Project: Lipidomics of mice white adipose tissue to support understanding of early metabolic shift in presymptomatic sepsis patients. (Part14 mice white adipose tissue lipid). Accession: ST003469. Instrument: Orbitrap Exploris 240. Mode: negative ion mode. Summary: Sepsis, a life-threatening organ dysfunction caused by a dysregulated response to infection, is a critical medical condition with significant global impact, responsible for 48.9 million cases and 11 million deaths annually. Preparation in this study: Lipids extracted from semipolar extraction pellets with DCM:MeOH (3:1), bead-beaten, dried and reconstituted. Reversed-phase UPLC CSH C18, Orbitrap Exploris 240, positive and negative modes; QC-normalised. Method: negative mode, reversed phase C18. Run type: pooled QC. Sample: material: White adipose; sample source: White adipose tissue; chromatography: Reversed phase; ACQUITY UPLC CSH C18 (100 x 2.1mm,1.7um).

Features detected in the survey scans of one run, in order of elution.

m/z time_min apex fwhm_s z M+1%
1215.151 13.35 7.3e5 12 - -
1045.180 13.35 5.0e5 10 - -
1367.183 13.35 3.5e5 5 - -
1233.198 13.36 1.2e6 11 1 59
1250.107 13.37 7.0e5 8 1 100
818.158 13.37 6.2e5 5 1 74
1260.136 13.37 3.4e5 7 1 121
1242.075 13.38 7.2e5 7 - -
817.158 13.38 6.9e5 3 - -
1241.166 13.38 4.4e5 14 - -
1240.075 13.38 4.0e5 12 - -
440.888 13.38 3.8e5 9 - -
1090.149 13.40 1.7e6 5 1 69
1181.200 13.40 1.3e6 5 - -
249.978 13.40 6.6e5 19 - -
1312.070 13.40 5.2e5 14 - -
1244.074 13.40 5.1e5 12 - -
609.557 13.40 3.6e5 6 - -
1019.197 13.40 3.5e5 4 - -
1118.129 13.40 3.4e5 8 - -
1167.211 13.41 6.1e5 3 - -
1026.274 13.41 5.7e5 4 - -
1206.096 13.41 5.4e5 4 - -
953.124 13.42 2.5e6 5 1 83
873.670 13.42 2.5e6 5 1 54
1160.055 13.42 1.3e6 5 1 103
1093.149 13.42 1.1e6 5 1 88
1026.020 13.42 1.1e6 5 1 88
1216.151 13.42 5.9e5 11 - -
846.622 13.42 5.9e5 5 - -
981.117 13.42 5.5e5 4 - -
1183.192 13.42 5.5e5 5 - -
1118.055 13.42 4.7e5 5 - -
1115.054 13.42 4.5e5 6 1 100
941.657 13.42 4.3e5 4 - -
1310.169 13.42 4.1e5 12 - -
1139.154 13.43 3.4e6 6 - -
1061.138 13.43 2.9e6 5 1 96
1162.053 13.43 1.8e6 5 1 68
778.574 13.43 1.5e6 5 1 55
